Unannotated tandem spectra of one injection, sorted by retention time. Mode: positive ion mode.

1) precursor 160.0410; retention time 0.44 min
pic 118.053 / 21, pic 118.047 / 6, pic 84.054 / 3, pic 77.053 / 4, pic 72.045 / 100, pic 68.050 / 2, pic 58.040 / 11, pic 55.016 / 2

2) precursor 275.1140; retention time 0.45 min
pic 240.134 / 2, pic 230.116 / 2, pic 216.152 / 2, pic 216.133 / 2, pic 216.107 / 2, pic 216.071 / 3, pic 215.115 / 29, pic 174.089 / 23, pic 172.109 / 4, pic 170.095 / 4, pic 160.077 / 2, pic 159.096 / 3, pic 157.074 / 7, pic 127.037 / 3, pic 126.062 / 2, pic 125.079 / 4, pic 124.074 / 4, pic 118.054 / 5, pic 114.067 / 100, pic 102.053 / 9, pic 99.024 / 3, pic 98.080 / 7, pic 96.059 / 10, pic 95.064 / 9, pic 95.059 / 4, pic 84.083 / 5, pic 74.061 / 9, pic 69.040 / 2

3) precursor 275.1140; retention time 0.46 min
pic 216.149 / 11, pic 216.138 / 15, pic 215.111 / 18, pic 183.075 / 6, pic 174.086 / 38, pic 174.055 / 7, pic 158.086 / 9, pic 148.038 / 6, pic 139.056 / 6, pic 130.058 / 13, pic 128.076 / 6, pic 115.067 / 9, pic 114.069 / 100, pic 114.062 / 88, pic 113.074 / 44, pic 113.068 / 21, pic 112.054 / 7, pic 111.058 / 7, pic 102.063 / 6, pic 102.051 / 9, pic 100.080 / 24, pic 96.060 / 8, pic 96.055 / 21, pic 95.065 / 30, pic 95.058 / 8, pic 84.045 / 12, pic 76.054 / 11, pic 74.024 / 6

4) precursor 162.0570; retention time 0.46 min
pic 120.066 / 2, pic 103.039 / 9, pic 102.073 / 4, pic 102.066 / 8, pic 102.058 / 16, pic 98.072 / 5, pic 85.050 / 3, pic 85.039 / 5, pic 85.030 / 13, pic 84.045 / 100, pic 82.033 / 2, pic 60.044 / 4, pic 56.050 / 3

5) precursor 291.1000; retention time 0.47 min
pic 198.077 / 10, pic 190.081 / 65, pic 177.099 / 29, pic 177.090 / 12, pic 172.074 / 12, pic 170.085 / 22, pic 160.080 / 24, pic 160.071 / 37, pic 158.056 / 100, pic 141.054 / 11, pic 140.046 / 34, pic 138.066 / 20, pic 136.075 / 14, pic 132.073 / 10, pic 130.067 / 22, pic 129.064 / 13, pic 128.068 / 11, pic 127.058 / 13, pic 120.070 / 10, pic 118.050 / 36, pic 114.066 / 22, pic 114.058 / 12, pic 113.061 / 16, pic 113.055 / 11, pic 112.060 / 22, pic 112.052 / 13, pic 102.060 / 16, pic 76.052 / 48

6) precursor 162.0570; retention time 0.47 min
pic 103.041 / 7, pic 102.066 / 15, pic 102.055 / 11, pic 85.045 / 3, pic 85.038 / 6, pic 85.029 / 13, pic 84.046 / 100, pic 82.030 / 3, pic 81.043 / 4, pic 60.045 / 5, pic 56.050 / 2

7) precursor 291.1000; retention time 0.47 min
pic 190.084 / 26, pic 171.080 / 19, pic 170.085 / 14, pic 160.072 / 32, pic 159.067 / 20, pic 158.093 / 14, pic 158.057 / 100, pic 158.050 / 26, pic 152.073 / 12, pic 144.075 / 14, pic 142.061 / 15, pic 140.045 / 13, pic 140.038 / 13, pic 134.059 / 20, pic 130.068 / 21, pic 128.077 / 13, pic 128.070 / 14, pic 118.056 / 46, pic 118.047 / 46, pic 113.062 / 13, pic 112.052 / 17, pic 112.040 / 13, pic 110.070 / 14, pic 101.025 / 21, pic 94.038 / 21, pic 76.050 / 15, pic 74.062 / 14, pic 60.059 / 14

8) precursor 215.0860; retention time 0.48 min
pic 173.104 / 26, pic 169.134 / 18, pic 157.060 / 6, pic 156.075 / 22, pic 156.062 / 11, pic 131.081 / 28, pic 129.121 / 4, pic 129.114 / 6, pic 128.082 / 16, pic 128.072 / 29, pic 127.101 / 4, pic 118.085 / 6, pic 114.056 / 92, pic 113.075 / 6, pic 112.086 / 77, pic 112.074 / 12, pic 111.056 / 4, pic 110.069 / 13, pic 100.078 / 14, pic 98.068 / 4, pic 98.061 / 15, pic 96.046 / 8, pic 94.067 / 7, pic 86.061 / 13, pic 85.076 / 4, pic 84.057 / 100, pic 70.065 / 54, pic 68.049 / 56

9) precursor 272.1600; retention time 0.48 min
pic 255.147 / 20, pic 228.135 / 13, pic 215.140 / 9, pic 198.113 / 13, pic 177.100 / 35, pic 172.109 / 57, pic 160.073 / 52, pic 156.062 / 8, pic 154.100 / 9, pic 152.091 / 11, pic 139.135 / 8, pic 138.127 / 100, pic 138.120 / 24, pic 122.101 / 9, pic 121.104 / 23, pic 118.050 / 15, pic 114.092 / 60, pic 112.119 / 10, pic 109.041 / 10, pic 102.053 / 9, pic 98.098 / 31, pic 97.064 / 36, pic 96.084 / 30, pic 96.078 / 11, pic 84.081 / 10, pic 83.082 / 11, pic 76.051 / 13, pic 72.045 / 10

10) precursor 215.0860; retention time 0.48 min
pic 173.104 / 18, pic 169.138 / 7, pic 157.068 / 11, pic 157.058 / 7, pic 156.082 / 9, pic 156.073 / 33, pic 131.082 / 35, pic 128.088 / 12, pic 128.077 / 28, pic 128.068 / 15, pic 114.065 / 12, pic 114.056 / 81, pic 113.076 / 13, pic 112.094 / 14, pic 112.085 / 81, pic 111.056 / 9, pic 102.067 / 16, pic 100.077 / 21, pic 98.060 / 15, pic 96.045 / 7, pic 94.069 / 8, pic 94.063 / 6, pic 86.060 / 12, pic 84.056 / 100, pic 70.071 / 13, pic 70.065 / 62, pic 68.056 / 11, pic 68.050 / 62

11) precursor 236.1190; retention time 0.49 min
pic 218.149 / 13, pic 208.104 / 13, pic 190.089 / 19, pic 177.118 / 31, pic 177.055 / 13, pic 176.113 / 19, pic 159.065 / 19, pic 156.140 / 14, pic 151.108 / 14, pic 146.061 / 100, pic 144.101 / 38, pic 138.056 / 30, pic 134.098 / 27, pic 128.052 / 54, pic 123.084 / 16, pic 122.091 / 26, pic 121.085 / 13, pic 118.065 / 13, pic 114.099 / 16, pic 108.080 / 19, pic 103.037 / 39, pic 95.064 / 20, pic 87.046 / 17, pic 85.028 / 17, pic 79.061 / 23, pic 73.034 / 17, pic 58.068 / 22, pic 58.065 / 51

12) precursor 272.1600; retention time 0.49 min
pic 228.133 / 24, pic 227.106 / 17, pic 222.058 / 12, pic 198.115 / 13, pic 177.104 / 32, pic 172.108 / 83, pic 160.078 / 31, pic 154.098 / 12, pic 139.132 / 13, pic 139.126 / 17, pic 138.131 / 100, pic 138.124 / 29, pic 132.082 / 14, pic 124.118 / 14, pic 124.111 / 12, pic 121.108 / 16, pic 121.096 / 20, pic 118.050 / 23, pic 114.094 / 26, pic 114.086 / 12, pic 113.081 / 17, pic 112.094 / 11, pic 112.035 / 11, pic 103.057 / 18, pic 98.104 / 16, pic 98.096 / 25, pic 97.093 / 35, pic 97.064 / 30

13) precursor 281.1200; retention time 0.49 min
pic 236.148 / 13, pic 235.144 / 99, pic 176.070 / 16, pic 148.076 / 9, pic 147.044 / 5, pic 135.063 / 5, pic 134.060 / 100, pic 133.065 / 12, pic 116.051 / 2, pic 107.049 / 12, pic 105.070 / 3, pic 60.081 / 3

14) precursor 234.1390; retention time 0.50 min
pic 175.091 / 4, pic 174.160 / 5, pic 174.147 / 21, pic 156.149 / 8, pic 156.138 / 48, pic 148.079 / 4, pic 147.050 / 4, pic 146.128 / 4, pic 141.120 / 4, pic 140.114 / 4, pic 138.129 / 8, pic 134.061 / 39, pic 133.069 / 4, pic 116.113 / 4, pic 116.107 / 10, pic 116.101 / 4, pic 116.049 / 4, pic 115.095 / 5, pic 114.090 / 12, pic 105.068 / 4, pic 101.061 / 54, pic 98.097 / 100, pic 96.084 / 10, pic 91.054 / 5, pic 81.079 / 4, pic 81.074 / 6, pic 79.055 / 7, pic 69.071 / 7

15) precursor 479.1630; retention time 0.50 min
pic 204.087 / 24, pic 187.078 / 2, pic 186.077 / 26, pic 169.067 / 3, pic 168.065 / 33, pic 144.065 / 13, pic 139.061 / 5, pic 138.055 / 100, pic 126.056 / 14

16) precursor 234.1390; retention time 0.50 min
pic 174.150 / 39, pic 172.115 / 5, pic 156.139 / 39, pic 147.044 / 5, pic 146.124 / 5, pic 138.130 / 6, pic 134.067 / 11, pic 134.058 / 14, pic 131.057 / 4, pic 116.109 / 10, pic 116.104 / 5, pic 115.105 / 5, pic 114.092 / 11, pic 114.069 / 4, pic 107.050 / 11, pic 105.071 / 8, pic 102.060 / 5, pic 101.065 / 8, pic 101.060 / 30, pic 99.103 / 9, pic 98.097 / 100, pic 96.082 / 7, pic 81.070 / 5, pic 81.059 / 5, pic 79.057 / 5, pic 72.049 / 4, pic 70.069 / 7, pic 59.051 / 4

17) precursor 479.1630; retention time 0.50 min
pic 204.085 / 18, pic 186.077 / 25, pic 168.066 / 34, pic 144.066 / 12, pic 139.059 / 5, pic 138.055 / 100, pic 126.056 / 14

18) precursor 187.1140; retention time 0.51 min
pic 170.082 / 11, pic 159.063 / 10, pic 141.153 / 43, pic 140.149 / 10, pic 127.123 / 10, pic 126.129 / 98, pic 124.125 / 41, pic 123.125 / 15, pic 123.117 / 33, pic 117.064 / 12, pic 115.055 / 10, pic 112.088 / 15, pic 109.102 / 100, pic 107.086 / 10, pic 96.087 / 11, pic 96.052 / 11, pic 96.046 / 11, pic 95.085 / 13, pic 94.068 / 10, pic 84.053 / 14, pic 82.076 / 10, pic 82.064 / 14, pic 81.071 / 36, pic 79.052 / 19, pic 69.038 / 10, pic 65.045 / 12, pic 58.070 / 93, pic 58.064 / 82

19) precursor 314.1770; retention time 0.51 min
pic 232.069 / 2, pic 219.913 / 3, pic 209.975 / 4, pic 196.084 / 3, pic 175.041 / 2, pic 172.074 / 3, pic 169.137 / 3, pic 167.119 / 2, pic 156.106 / 3, pic 153.148 / 6, pic 145.068 / 7, pic 144.066 / 100, pic 139.128 / 3, pic 138.135 / 3, pic 138.128 / 10, pic 137.068 / 3, pic 136.115 / 4, pic 121.095 / 3, pic 98.103 / 11, pic 98.098 / 26, pic 98.065 / 5, pic 98.058 / 11, pic 97.071 / 4, pic 96.087 / 4, pic 96.081 / 9, pic 89.066 / 3, pic 58.062 / 3, pic 55.054 / 3

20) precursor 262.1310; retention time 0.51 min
pic 245.154 / 10, pic 244.155 / 100, pic 226.144 / 9, pic 226.134 / 3, pic 174.151 / 3, pic 162.075 / 9, pic 156.141 / 4, pic 144.067 / 19, pic 132.069 / 4, pic 130.090 / 3, pic 130.055 / 19, pic 130.049 / 44, pic 127.041 / 7, pic 126.057 / 6, pic 115.039 / 10, pic 112.115 / 4, pic 112.107 / 4, pic 109.031 / 7, pic 102.054 / 5, pic 102.046 / 3, pic 97.037 / 7, pic 97.029 / 20, pic 96.046 / 5, pic 85.033 / 3, pic 83.085 / 4, pic 82.067 / 4, pic 69.034 / 4, pic 56.052 / 6

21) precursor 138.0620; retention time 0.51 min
pic 123.073 / 21, pic 123.065 / 21, pic 122.063 / 25, pic 120.072 / 4, pic 110.099 / 8, pic 109.088 / 7, pic 108.086 / 36, pic 108.079 / 30, pic 105.073 / 5, pic 105.062 / 8, pic 104.051 / 6, pic 96.082 / 16, pic 96.076 / 5, pic 96.047 / 6, pic 95.078 / 20, pic 95.071 / 21, pic 94.065 / 100, pic 93.053 / 4, pic 93.049 / 11, pic 93.043 / 7, pic 92.057 / 5, pic 92.050 / 5, pic 91.058 / 6, pic 91.054 / 19, pic 81.073 / 6, pic 81.067 / 7, pic 80.049 / 17, pic 77.039 / 18

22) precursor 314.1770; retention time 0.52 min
pic 239.136 / 4, pic 235.177 / 5, pic 225.104 / 6, pic 214.865 / 3, pic 208.018 / 3, pic 204.146 / 10, pic 189.072 / 5, pic 185.112 / 3, pic 172.062 / 4, pic 166.123 / 8, pic 163.060 / 4, pic 149.065 / 4, pic 148.093 / 4, pic 144.074 / 23, pic 144.064 / 100, pic 138.126 / 22, pic 126.050 / 5, pic 118.051 / 3, pic 114.093 / 8, pic 114.056 / 4, pic 112.075 / 6, pic 98.104 / 9, pic 98.096 / 18, pic 98.066 / 4, pic 96.089 / 3, pic 88.042 / 3, pic 83.075 / 4, pic 81.068 / 5

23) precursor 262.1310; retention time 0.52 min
pic 245.148 / 8, pic 244.154 / 100, pic 226.138 / 10, pic 216.149 / 5, pic 203.118 / 8, pic 174.149 / 7, pic 162.078 / 34, pic 156.141 / 11, pic 152.081 / 5, pic 145.054 / 6, pic 145.047 / 6, pic 144.073 / 8, pic 144.067 / 29, pic 130.055 / 49, pic 130.047 / 34, pic 116.071 / 6, pic 116.034 / 6, pic 115.038 / 13, pic 112.121 / 5, pic 102.061 / 8, pic 102.055 / 7, pic 98.061 / 5, pic 97.033 / 26, pic 97.025 / 16, pic 96.046 / 9, pic 84.046 / 11, pic 83.094 / 7, pic 75.066 / 6

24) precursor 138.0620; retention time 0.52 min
pic 123.067 / 14, pic 122.061 / 16, pic 122.030 / 6, pic 121.092 / 14, pic 120.038 / 7, pic 118.068 / 9, pic 113.040 / 6, pic 110.099 / 8, pic 110.093 / 13, pic 110.059 / 14, pic 108.085 / 20, pic 108.079 / 21, pic 103.057 / 11, pic 96.078 / 5, pic 96.056 / 7, pic 95.073 / 90, pic 94.067 / 100, pic 93.067 / 12, pic 92.048 / 13, pic 81.059 / 7, pic 80.055 / 15, pic 80.048 / 14, pic 79.037 / 5, pic 78.048 / 12, pic 77.041 / 18, pic 77.035 / 6, pic 66.038 / 22, pic 65.039 / 12

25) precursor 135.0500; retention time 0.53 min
pic 120.071 / 7, pic 120.059 / 9, pic 119.059 / 4, pic 119.038 / 25, pic 118.043 / 6, pic 117.061 / 4, pic 117.055 / 4, pic 115.053 / 6, pic 108.055 / 9, pic 107.057 / 17, pic 107.049 / 100, pic 106.067 / 4, pic 105.122 / 3, pic 105.035 / 5, pic 103.053 / 4, pic 94.050 / 9, pic 93.064 / 5, pic 91.057 / 30, pic 91.048 / 7, pic 80.052 / 3, pic 79.056 / 6, pic 77.040 / 69

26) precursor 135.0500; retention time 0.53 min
pic 133.033 / 7, pic 121.089 / 5, pic 120.075 / 8, pic 120.053 / 6, pic 119.053 / 9, pic 119.030 / 5, pic 115.060 / 14, pic 115.055 / 6, pic 114.053 / 6, pic 108.048 / 10, pic 107.059 / 18, pic 107.049 / 100, pic 106.069 / 5, pic 94.040 / 5, pic 91.061 / 21, pic 91.049 / 9, pic 90.047 / 11, pic 90.042 / 10, pic 79.065 / 6, pic 79.052 / 5, pic 78.042 / 5, pic 78.036 / 9, pic 77.040 / 71, pic 72.046 / 7, pic 65.035 / 5, pic 62.981 / 5, pic 51.024 / 6

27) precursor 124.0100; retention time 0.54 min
pic 106.065 / 2, pic 106.025 / 3, pic 96.080 / 3, pic 95.065 / 2, pic 80.050 / 82, pic 79.054 / 3, pic 79.047 / 10, pic 78.035 / 100, pic 77.041 / 3, pic 53.037 / 2, pic 52.018 / 3

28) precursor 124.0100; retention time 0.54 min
pic 106.063 / 4, pic 106.032 / 3, pic 91.050 / 2, pic 81.057 / 4, pic 80.050 / 71, pic 79.063 / 4, pic 79.046 / 2, pic 79.037 / 15, pic 78.039 / 25, pic 78.034 / 100, pic 77.044 / 3, pic 77.038 / 4, pic 55.058 / 3, pic 53.045 / 2, pic 53.040 / 9

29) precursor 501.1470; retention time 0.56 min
pic 430.158 / 49, pic 429.165 / 82, pic 429.147 / 100, pic 411.142 / 16, pic 411.130 / 18, pic 403.922 / 16, pic 351.127 / 29, pic 320.168 / 15, pic 309.995 / 20, pic 308.901 / 18, pic 300.110 / 19, pic 299.103 / 16, pic 298.089 / 97, pic 289.999 / 18, pic 283.987 / 21, pic 273.070 / 26, pic 271.073 / 17, pic 253.007 / 27, pic 227.073 / 35, pic 226.073 / 32, pic 225.101 / 15, pic 219.973 / 15, pic 217.082 / 18, pic 208.053 / 31, pic 205.100 / 14, pic 192.064 / 17, pic 159.101 / 15, pic 136.063 / 14

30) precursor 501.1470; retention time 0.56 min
pic 441.244 / 8, pic 441.133 / 8, pic 438.124 / 10, pic 430.166 / 8, pic 429.150 / 100, pic 411.149 / 43, pic 411.126 / 8, pic 371.169 / 15, pic 363.080 / 12, pic 363.000 / 15, pic 341.108 / 13, pic 328.055 / 9, pic 299.089 / 10, pic 298.092 / 29, pic 285.126 / 14, pic 282.152 / 10, pic 281.158 / 8, pic 275.767 / 8, pic 244.079 / 17, pic 231.136 / 10, pic 227.083 / 12, pic 226.075 / 38, pic 226.054 / 9, pic 215.115 / 9, pic 208.168 / 13, pic 126.096 / 9, pic 113.074 / 10, pic 98.035 / 15

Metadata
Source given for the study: cover crops
Preparation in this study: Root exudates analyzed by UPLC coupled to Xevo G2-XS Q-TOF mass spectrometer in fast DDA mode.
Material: root exudate
Study: CoverCrop RootExudates LCMS/MS DDA
